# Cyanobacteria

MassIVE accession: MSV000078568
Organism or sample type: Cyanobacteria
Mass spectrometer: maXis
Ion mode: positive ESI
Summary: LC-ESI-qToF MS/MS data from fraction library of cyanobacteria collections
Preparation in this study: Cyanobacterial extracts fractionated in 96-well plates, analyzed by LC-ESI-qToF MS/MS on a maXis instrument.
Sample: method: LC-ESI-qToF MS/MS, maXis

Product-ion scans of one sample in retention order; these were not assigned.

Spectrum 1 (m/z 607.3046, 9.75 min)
605.267[100]  605.476[91]  548.267[70]  605.404[62]  580.300[57]  547.267[50]  581.299[45]  579.305[45]  517.255[42]  472.202[40]  605.331[40]  265.962[39]  532.261[36]  476.227[34]

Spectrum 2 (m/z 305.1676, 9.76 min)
139.990[100]  303.177[86]  303.270[84]  303.139[82]  149.024[78]  303.239[78]  242.049[71]  303.090[71]

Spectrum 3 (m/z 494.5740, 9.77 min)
494.569[100]  492.601[19]  226.945[18]  395.129[18]  492.557[12]  395.359[12]  209.125[11]  454.390[11]  455.348[11]  357.152[10]  240.260[10]  318.798[10]  243.295[10]  451.261[10]

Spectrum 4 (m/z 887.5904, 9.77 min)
591.274[100]  439.191[95]  475.185[78]  592.263[61]  473.166[59]  407.212[56]  396.230[54]  226.954[49]  411.239[46]  609.266[46]  531.226[45]  773.778[44]  593.273[43]  608.274[41]

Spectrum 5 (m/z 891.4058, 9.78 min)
475.184[100]  441.196[90]  473.170[88]  407.209[60]  439.181[49]  409.226[42]  472.162[33]  410.236[30]  507.161[29]  474.171[29]  442.203[27]  476.187[27]  592.260[26]  505.140[26]

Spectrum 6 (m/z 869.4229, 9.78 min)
278.104[100]  263.158[36]  246.130[35]  387.244[29]  450.182[27]  419.213[25]  279.107[24]  385.230[24]  452.194[20]  310.075[19]  138.036[17]  152.053[16]  165.060[14]  295.130[14]

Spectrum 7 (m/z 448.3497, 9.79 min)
366.337[100]  367.338[30]  366.390[8]  368.344[8]  184.891[5]  299.131[5]  243.941[5]  144.128[5]  324.665[5]  226.950[4]  288.228[4]  193.120[4]  131.086[3]  209.102[3]

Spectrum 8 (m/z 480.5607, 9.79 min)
409.209[100]  322.282[86]  477.300[81]  235.181[80]  165.052[78]  433.247[78]  128.953[76]  201.063[75]  414.279[75]  478.527[73]  218.927[71]  265.152[69]  329.246[68]  442.305[68]

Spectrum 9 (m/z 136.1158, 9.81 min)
136.113[100]  121.087[38]  106.064[13]  107.071[12]  120.083[9]  122.090[8]  104.052[8]  54.896[6]  134.105[6]

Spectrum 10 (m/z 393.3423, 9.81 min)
329.243[100]  202.117[60]  258.233[57]  183.053[56]  213.071[51]  311.263[51]  205.091[50]  131.081[49]  233.139[49]  391.199[49]  313.278[48]  334.266[48]  376.376[48]  145.121[46]

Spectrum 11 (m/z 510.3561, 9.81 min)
508.582[100]  507.329[22]  349.669[18]  508.334[17]  508.391[17]  254.274[17]  473.094[14]  420.241[14]  508.298[14]  471.105[13]  232.131[13]  499.858[13]  126.096[13]  373.208[11]

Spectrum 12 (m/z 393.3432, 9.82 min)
329.238[100]  270.337[60]  391.295[58]  127.015[50]  391.167[46]  257.162[42]  336.091[42]  177.118[42]  192.093[42]  269.216[41]  275.144[41]  279.121[40]  286.262[39]  167.859[38]

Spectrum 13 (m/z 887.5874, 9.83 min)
475.184[100]  439.185[98]  609.260[78]  409.222[75]  473.166[74]  591.257[73]  407.208[72]  474.177[67]  592.256[63]  531.227[54]  441.194[45]  505.145[42]  549.246[42]  226.950[40]

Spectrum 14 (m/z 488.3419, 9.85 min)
485.283[100]  477.344[95]  477.853[91]  485.368[88]  485.788[78]  166.093[77]  486.368[75]  486.300[67]  199.132[66]  143.081[62]  163.153[59]  109.100[58]  447.247[55]  209.145[54]

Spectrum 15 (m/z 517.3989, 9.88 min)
515.357[100]  448.274[45]  473.091[43]  219.095[38]  383.187[38]  381.285[36]  382.288[36]  477.330[36]  482.389[36]  515.721[36]  165.056[35]  362.300[35]  247.083[34]  229.179[34]

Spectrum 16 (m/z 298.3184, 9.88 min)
236.210[100]  254.204[93]  195.138[89]  224.833[88]  250.251[86]  229.218[84]  283.194[84]  253.098[81]  205.878[79]  258.280[77]  270.190[72]  228.881[70]  265.180[68]  240.908[63]

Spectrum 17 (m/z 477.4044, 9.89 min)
475.102[100]  358.303[93]  371.244[43]  475.352[43]  458.674[42]  179.189[39]  193.081[38]  119.042[37]  135.000[36]  251.200[35]  125.059[34]  441.254[34]  446.379[34]  474.808[34]

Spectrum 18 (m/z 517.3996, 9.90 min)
515.358[100]  514.352[97]  265.160[83]  114.013[80]  177.018[74]  453.322[72]  184.980[71]  243.941[71]  514.386[70]  165.070[68]  294.699[68]  337.099[67]  181.080[62]  210.212[62]

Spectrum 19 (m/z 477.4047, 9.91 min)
475.303[100]  139.078[95]  475.410[79]  199.009[70]  475.249[67]  445.357[63]  187.116[56]  310.786[54]  438.344[54]  235.178[52]  298.083[52]  419.230[50]  414.393[48]  266.118[47]

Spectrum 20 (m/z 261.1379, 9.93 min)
219.107[100]  259.083[98]  259.152[93]  259.118[85]  185.043[76]  150.080[70]

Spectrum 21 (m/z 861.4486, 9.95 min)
477.201[100]  478.200[87]  226.952[84]  859.441[78]  441.306[75]  330.748[69]  411.342[67]  473.172[67]  859.522[67]  460.933[66]  725.446[64]  524.253[62]  441.333[61]  315.162[60]

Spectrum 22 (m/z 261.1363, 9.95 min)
259.112[100]  259.164[89]  168.955[56]  259.078[42]  183.124[41]  259.235[41]

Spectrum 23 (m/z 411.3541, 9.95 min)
371.157[100]  408.385[95]  386.260[87]  409.296[84]  245.224[81]  273.182[78]  268.960[77]  109.098[70]  189.163[70]  335.313[70]  397.361[70]  319.304[69]  325.243[69]  97.096[67]

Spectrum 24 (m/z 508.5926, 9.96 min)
256.258[100]  295.243[70]  151.926[69]  506.577[67]  453.806[63]  294.163[62]  469.346[62]  407.314[60]  445.168[58]  403.319[57]  422.202[56]  490.531[56]  363.176[55]  488.419[55]

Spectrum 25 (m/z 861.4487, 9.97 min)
473.165[100]  441.312[78]  859.389[77]  859.432[75]  859.539[66]  592.793[64]  838.902[63]  660.822[60]  477.189[59]  362.929[58]  455.299[58]  473.865[58]  564.167[57]  576.677[57]

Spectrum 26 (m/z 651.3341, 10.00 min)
559.269[100]  560.273[51]  633.303[48]  587.266[36]  634.313[19]  588.268[13]  561.275[11]  503.243[11]  473.233[10]  579.289[8]  485.235[7]  486.231[7]  459.216[7]  578.288[6]

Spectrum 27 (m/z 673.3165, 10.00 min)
599.259[100]  627.257[81]  600.266[74]  601.272[46]  628.266[41]  655.295[39]  500.212[27]  583.269[26]  538.224[24]  517.229[22]  537.217[22]  561.294[22]  509.204[21]  521.191[20]

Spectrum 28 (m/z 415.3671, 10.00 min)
175.110[100]  159.116[84]  397.345[78]  349.189[74]  147.120[67]  145.103[60]  413.262[55]  123.047[46]  149.029[46]  131.083[43]  160.085[41]  97.077[41]  149.087[41]  364.328[39]

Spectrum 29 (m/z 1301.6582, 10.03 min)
651.317[100]  652.321[57]  633.306[22]  653.324[14]  634.312[10]  559.269[6]  635.313[3]

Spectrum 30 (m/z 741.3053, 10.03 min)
673.295[100]  674.306[44]  621.242[32]  695.282[26]  622.238[20]  627.262[15]  601.277[14]  599.260[14]  696.278[13]  559.272[12]  696.318[12]  651.261[11]  623.257[10]  587.272[8]

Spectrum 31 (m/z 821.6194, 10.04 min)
673.294[100]  651.311[69]  652.313[56]  817.498[56]  674.323[54]  559.267[44]  460.240[39]  135.081[38]  448.924[35]  804.335[34]  311.924[34]  272.189[33]  338.382[33]  439.361[33]

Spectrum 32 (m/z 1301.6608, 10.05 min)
651.316[100]  652.318[51]  633.303[30]  653.322[14]  634.308[12]  559.266[6]  673.306[5]  635.309[4]  560.264[4]

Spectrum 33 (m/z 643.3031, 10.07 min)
322.251[100]  323.258[60]  611.268[59]  641.414[59]  539.240[52]  109.102[48]  640.591[48]  640.403[47]  311.218[46]  162.935[44]  225.090[44]  333.234[44]  283.288[42]  179.154[41]

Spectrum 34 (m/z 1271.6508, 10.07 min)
621.307[100]  622.308[46]  651.317[42]  623.308[17]  633.282[12]  652.322[10]  633.315[10]  673.315[8]  226.947[6]  643.284[5]  624.321[5]  653.310[5]  593.834[4]  226.971[4]

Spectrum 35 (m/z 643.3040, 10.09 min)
640.409[100]  322.247[82]  257.101[64]  641.413[61]  173.077[55]  323.197[44]  528.208[44]  641.450[43]  249.170[40]  156.105[39]  471.112[39]  158.971[37]  413.265[37]  539.427[35]

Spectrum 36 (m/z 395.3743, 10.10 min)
393.208[100]  393.301[72]  147.118[50]  289.294[46]  149.133[38]  393.342[37]  150.021[34]  149.021[33]  199.145[31]  95.083[30]  145.102[26]  146.104[26]  301.285[24]  163.143[23]

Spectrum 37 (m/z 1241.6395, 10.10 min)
621.306[100]  622.306[59]  623.310[15]  624.293[6]  620.302[5]  538.236[5]  489.182[4]  644.290[4]  603.051[4]  980.959[4]  671.251[4]  498.906[4]  670.396[4]  1037.519[4]

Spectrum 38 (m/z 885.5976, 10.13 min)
495.298[100]  496.305[61]  591.263[51]  494.565[32]  495.564[31]  413.266[30]  531.237[29]  497.305[28]  609.267[26]  610.281[25]  559.236[25]  592.254[24]  549.248[21]  608.244[17]

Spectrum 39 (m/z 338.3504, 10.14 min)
321.312[100]  240.225[56]  303.303[39]  198.185[38]  165.162[36]  223.218[35]  322.350[35]  191.182[35]  280.313[34]  111.121[33]  254.248[33]  97.102[32]  149.133[32]  209.154[32]

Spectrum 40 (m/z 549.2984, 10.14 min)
547.263[100]  519.269[58]  521.300[53]  447.230[47]  434.241[43]  517.260[41]  546.437[41]  448.212[39]  109.142[37]  463.271[37]  408.168[36]  481.264[36]  533.379[36]  413.266[35]

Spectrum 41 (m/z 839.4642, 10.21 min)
278.102[100]  247.136[30]  246.134[28]  226.950[26]  279.105[22]  419.209[22]  310.076[21]  249.139[17]  430.910[17]  311.084[16]  244.117[15]  264.084[15]  699.315[15]  295.128[15]

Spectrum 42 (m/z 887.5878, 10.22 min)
591.258[100]  531.242[35]  609.271[33]  592.264[31]  608.259[29]  610.264[26]  513.211[19]  549.255[18]  550.258[18]  226.951[16]  536.236[15]  593.257[15]  611.269[14]  560.260[13]

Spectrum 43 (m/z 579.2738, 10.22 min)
503.242[100]  535.281[62]  162.991[55]  492.225[54]  507.282[54]  504.237[51]  576.477[46]  477.261[39]  176.064[37]  447.259[37]  265.165[36]  475.261[36]  577.387[35]  434.234[32]

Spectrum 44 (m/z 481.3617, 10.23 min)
479.332[100]  316.130[76]  277.933[68]  270.314[63]  158.965[59]  417.217[54]  404.891[53]  226.950[51]  440.813[51]  413.236[49]  479.389[49]  121.058[48]  210.114[48]  353.288[47]

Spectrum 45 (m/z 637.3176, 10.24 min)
578.288[100]  579.294[69]  564.268[48]  226.949[42]  430.917[32]  563.265[30]  477.215[29]  477.248[29]  362.920[27]  294.924[27]  435.204[26]  464.211[24]  550.255[22]  634.458[21]

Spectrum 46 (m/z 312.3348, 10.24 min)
116.109[100]  290.181[92]  175.951[90]  116.972[81]  107.967[79]  162.098[67]  210.053[67]  158.962[60]

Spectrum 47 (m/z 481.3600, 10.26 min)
441.298[100]  181.126[64]  256.302[62]  228.264[60]  192.173[59]  255.185[59]  189.160[56]  274.122[56]  479.345[56]  133.086[53]  443.364[53]  341.158[52]  304.224[48]  380.738[48]

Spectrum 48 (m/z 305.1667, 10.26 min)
206.767[100]  192.239[88]  303.106[81]  303.198[68]  162.131[65]  203.176[63]  303.271[63]  212.888[61]  216.886[61]

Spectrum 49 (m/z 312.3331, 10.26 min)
226.947[100]  145.140[66]  233.199[65]  130.124[51]  257.188[49]  193.090[47]  236.238[45]

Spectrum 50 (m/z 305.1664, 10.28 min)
303.148[100]  303.171[78]  231.083[66]  303.096[63]  212.230[61]  185.134[55]  302.332[54]  158.954[52]  192.170[52]

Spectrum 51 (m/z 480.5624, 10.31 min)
242.284[100]  249.094[56]  477.508[53]  227.126[52]  270.337[51]  207.130[50]  344.210[50]  419.371[50]  261.185[48]  353.267[45]  229.266[44]  442.297[44]  477.291[44]  343.125[43]

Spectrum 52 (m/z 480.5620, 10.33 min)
256.301[100]  441.293[76]  270.332[58]  313.282[55]  371.155[55]  112.124[53]  360.722[53]  240.085[52]  345.101[51]  363.376[47]  227.124[46]  247.181[46]  310.096[44]  345.135[44]

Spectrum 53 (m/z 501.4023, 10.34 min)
499.368[100]  226.952[66]  430.911[48]  325.189[35]  362.921[34]  252.896[32]  339.169[31]  227.953[29]  248.157[27]  363.266[26]  467.322[26]  469.298[26]  471.430[25]  363.934[25]

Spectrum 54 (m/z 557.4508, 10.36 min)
555.307[100]  555.372[55]  201.156[52]  555.406[49]  127.081[42]  554.402[40]  246.146[39]  278.112[36]  282.090[35]  510.419[33]  197.968[32]  287.888[32]  301.224[32]  353.900[32]

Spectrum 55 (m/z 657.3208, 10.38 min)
655.452[100]  589.478[65]  590.468[62]  417.200[59]  539.249[59]  653.323[57]  655.393[54]  539.742[50]  540.249[50]  469.204[46]  384.053[45]  320.871[43]  293.154[42]  541.230[41]

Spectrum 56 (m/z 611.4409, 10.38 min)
609.305[100]  150.129[72]  255.230[72]  609.354[62]  576.381[61]  578.281[54]  215.155[52]  456.875[48]  419.218[44]  181.040[43]  576.906[43]  609.471[42]  463.292[39]  577.286[39]

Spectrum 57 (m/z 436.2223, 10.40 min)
248.143[100]  138.036[90]  125.027[74]  206.100[66]  263.156[62]  247.140[60]  218.106[48]  165.062[47]  151.048[46]  246.132[45]  180.087[44]  365.655[41]  295.133[40]  172.025[40]

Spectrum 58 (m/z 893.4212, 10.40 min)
475.190[100]  441.195[60]  409.233[33]  507.166[33]  226.949[27]  485.348[25]  474.178[23]  476.186[21]  396.221[20]  442.207[20]  410.231[18]  477.175[18]  319.191[15]  508.168[14]

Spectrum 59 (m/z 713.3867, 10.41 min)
535.271[100]  536.275[48]  709.453[33]  685.364[26]  710.478[23]  507.271[22]  711.695[20]  537.272[19]  247.209[18]  711.446[18]  645.384[18]  632.791[17]  710.739[17]  273.197[17]

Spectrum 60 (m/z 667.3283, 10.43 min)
593.271[100]  559.267[97]  665.333[63]  549.283[52]  503.239[44]  560.274[39]  594.276[33]  465.225[31]  587.264[29]  480.250[26]  504.242[23]  608.293[21]  607.305[20]  577.291[16]

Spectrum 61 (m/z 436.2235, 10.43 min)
278.107[100]  206.098[98]  263.156[82]  246.129[74]  179.076[66]  194.103[65]  232.116[64]  138.037[62]  125.031[60]  366.651[59]  152.052[58]  249.148[55]  387.236[52]  195.108[49]

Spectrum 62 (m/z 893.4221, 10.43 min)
475.183[100]  409.226[29]  441.192[28]  889.575[28]  270.982[25]  487.386[25]  485.359[24]  891.419[24]  216.136[22]  430.912[21]  423.181[21]  611.290[21]  478.188[19]  613.314[19]

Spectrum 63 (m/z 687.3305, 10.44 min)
656.292[100]  657.294[83]  509.194[45]  599.264[44]  556.245[36]  542.222[34]  541.219[34]  683.434[30]  600.258[24]  684.441[21]  510.204[20]  500.226[19]  642.274[19]  584.268[18]

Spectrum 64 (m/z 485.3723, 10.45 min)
482.591[100]  483.275[92]  441.291[89]  483.304[82]  482.263[80]  248.144[67]

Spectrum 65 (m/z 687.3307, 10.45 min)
656.292[100]  657.303[67]  509.196[56]  541.219[51]  658.294[42]  556.237[40]  510.197[39]  599.254[34]  542.221[25]  555.235[25]  600.269[24]  643.279[22]  655.284[22]  685.430[21]

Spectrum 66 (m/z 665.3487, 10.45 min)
559.268[100]  560.269[54]  561.273[25]  593.266[22]  587.265[22]  473.237[21]  549.283[20]  633.316[19]  474.239[16]  459.205[16]  279.187[16]  503.233[15]  635.297[15]  663.529[15]

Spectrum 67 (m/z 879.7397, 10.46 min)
451.354[100]  452.357[44]  469.363[24]  470.358[16]  453.358[10]  471.108[10]  473.099[7]  451.424[7]  492.377[7]  452.426[6]  471.367[6]  362.925[5]  172.127[5]  877.621[5]

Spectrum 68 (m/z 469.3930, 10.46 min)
172.119[100]  466.528[66]  223.088[56]  435.332[55]  270.039[53]  467.336[52]  286.047[49]  448.851[47]  467.510[47]  117.055[46]  148.936[45]  467.162[44]  466.828[43]  116.054[42]

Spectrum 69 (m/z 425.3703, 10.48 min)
253.204[100]  175.107[87]  173.126[80]  411.369[76]  229.155[73]  423.227[71]  198.152[65]  141.011[63]  369.323[63]  147.112[62]  159.116[62]  201.122[58]  177.136[56]  135.123[53]

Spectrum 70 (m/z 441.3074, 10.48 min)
439.286[100]  315.155[90]  300.974[67]  439.328[65]  149.099[63]  434.095[53]  439.518[53]  226.950[48]  401.319[48]  298.151[45]  401.275[45]  438.497[44]  201.029[42]  358.153[42]

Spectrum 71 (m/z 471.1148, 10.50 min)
469.387[100]  172.116[82]  116.056[47]  469.239[36]  313.894[27]  199.158[26]  128.144[26]  200.958[25]  453.834[25]  327.280[23]  368.024[23]  385.207[23]  452.411[22]  468.304[22]

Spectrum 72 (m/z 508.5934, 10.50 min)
463.389[100]  493.128[87]  506.411[86]  210.122[85]  480.060[81]  125.110[80]  232.996[78]  476.809[74]  505.428[73]  207.033[72]  236.134[70]  474.345[69]  420.236[67]  109.104[65]

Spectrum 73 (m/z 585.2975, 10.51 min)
582.900[100]  582.389[68]  583.452[65]  447.898[61]  582.420[59]  362.927[56]  457.257[55]  282.335[54]  542.792[51]  226.049[50]  445.885[50]  130.163[47]  235.148[47]  241.109[47]

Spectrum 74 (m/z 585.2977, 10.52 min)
582.407[100]  158.964[81]  582.357[77]  304.911[58]  555.366[56]  159.077[56]  148.071[51]  265.145[51]  582.892[51]  583.395[48]  379.915[47]  403.281[47]  492.213[46]  501.381[46]

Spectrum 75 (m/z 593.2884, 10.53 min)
504.245[100]  503.242[96]  549.279[45]  173.079[32]  521.305[29]  525.275[23]  590.433[23]  421.246[20]  309.244[19]  368.195[18]  420.231[18]  522.238[17]  489.228[17]  505.251[17]

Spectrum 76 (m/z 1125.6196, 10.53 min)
563.299[100]  564.301[71]  562.291[45]  565.297[30]  615.253[12]  585.271[9]  566.299[8]  567.307[8]  586.269[7]  711.514[6]  855.797[6]  226.951[6]  687.349[6]  242.929[5]

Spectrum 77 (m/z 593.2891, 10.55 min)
503.245[100]  549.285[40]  504.247[31]  590.439[24]  565.285[17]  520.245[17]  525.285[15]  173.083[15]  505.243[15]  322.689[12]  591.393[12]  550.285[12]  420.228[11]  521.263[10]

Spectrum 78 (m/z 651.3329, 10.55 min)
578.288[100]  579.288[78]  477.222[19]  478.228[19]  463.208[18]  585.281[15]  565.272[15]  649.440[15]  560.270[13]  623.285[13]  633.302[13]  561.272[12]  429.247[12]  435.220[12]

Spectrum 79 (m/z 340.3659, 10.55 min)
338.246[100]  301.143[91]  133.045[85]  134.999[83]  160.133[81]  179.104[77]  269.961[75]  270.985[75]  89.077[74]  338.332[74]  325.185[70]  129.992[66]

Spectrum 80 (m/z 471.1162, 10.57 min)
172.113[100]  116.054[52]  469.295[38]  265.965[37]  427.295[34]  469.390[33]  271.012[30]  226.948[28]  296.026[24]  431.306[24]  469.557[24]  175.015[23]  200.970[23]  203.210[22]

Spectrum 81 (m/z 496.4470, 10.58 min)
226.952[100]  353.271[94]  227.127[79]  494.565[74]  127.148[30]  362.931[26]  354.293[22]  242.282[19]  494.341[19]  426.841[18]  121.069[17]  158.964[17]  355.265[16]  430.898[16]

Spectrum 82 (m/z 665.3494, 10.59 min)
559.267[100]  619.289[50]  560.274[41]  587.266[37]  620.297[33]  577.283[24]  550.287[20]  549.287[20]  473.229[14]  588.269[10]  503.238[9]  578.280[8]  561.276[8]  485.223[7]

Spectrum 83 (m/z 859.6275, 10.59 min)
441.298[100]  442.299[30]  443.299[12]  483.348[6]  439.304[5]  226.953[5]  175.953[4]  441.247[4]  397.237[4]  278.101[4]  189.015[3]  150.126[3]  447.907[3]  364.852[3]

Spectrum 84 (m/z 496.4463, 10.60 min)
226.952[100]  227.128[88]  353.268[80]  494.566[62]  158.967[34]  165.095[30]  139.074[25]  228.134[23]  383.862[17]  249.105[17]  441.293[17]  243.075[16]  354.271[16]  188.108[15]

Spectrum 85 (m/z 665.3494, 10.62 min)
559.271[100]  619.289[56]  560.273[46]  587.260[34]  577.279[18]  620.297[18]  549.285[17]  561.276[14]  550.287[12]  459.223[12]  503.241[10]  474.238[9]  311.297[9]  485.227[9]

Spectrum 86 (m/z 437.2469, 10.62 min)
300.968[100]  371.155[57]  144.073[50]  303.267[50]  152.139[45]  435.382[45]  434.686[43]  394.395[42]  435.278[42]  434.279[40]  138.039[39]  416.428[39]  193.048[38]  158.961[37]

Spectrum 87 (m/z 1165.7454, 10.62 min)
687.312[100]  688.316[47]  689.320[13]  501.382[9]  706.328[8]  756.336[7]  665.301[6]  918.355[6]  349.056[6]  708.171[6]  547.279[6]  432.838[6]  226.953[5]  364.932[5]

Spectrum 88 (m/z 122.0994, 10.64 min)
122.097[100]  107.072[19]  106.064[9]  120.077[5]  103.956[4]  107.094[4]  107.051[4]

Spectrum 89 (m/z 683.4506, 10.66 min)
681.326[100]  593.275[54]  594.278[38]  503.242[32]  549.287[23]  550.287[16]  635.286[14]  595.280[10]  527.204[9]  681.486[9]  575.268[8]  587.301[8]  643.295[8]  226.951[8]

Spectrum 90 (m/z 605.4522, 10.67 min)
603.413[100]  603.444[79]  469.949[62]  244.019[61]  130.161[55]  192.088[55]  257.150[55]  602.472[53]  303.143[52]  472.247[52]  251.200[50]  158.158[50]  197.972[50]  401.964[50]

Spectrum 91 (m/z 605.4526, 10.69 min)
603.463[100]  265.962[82]  185.137[60]  535.448[60]  463.298[55]  233.181[49]  311.316[48]  362.925[48]  385.171[48]  289.091[47]  403.191[47]  185.109[45]  324.164[45]  472.921[44]
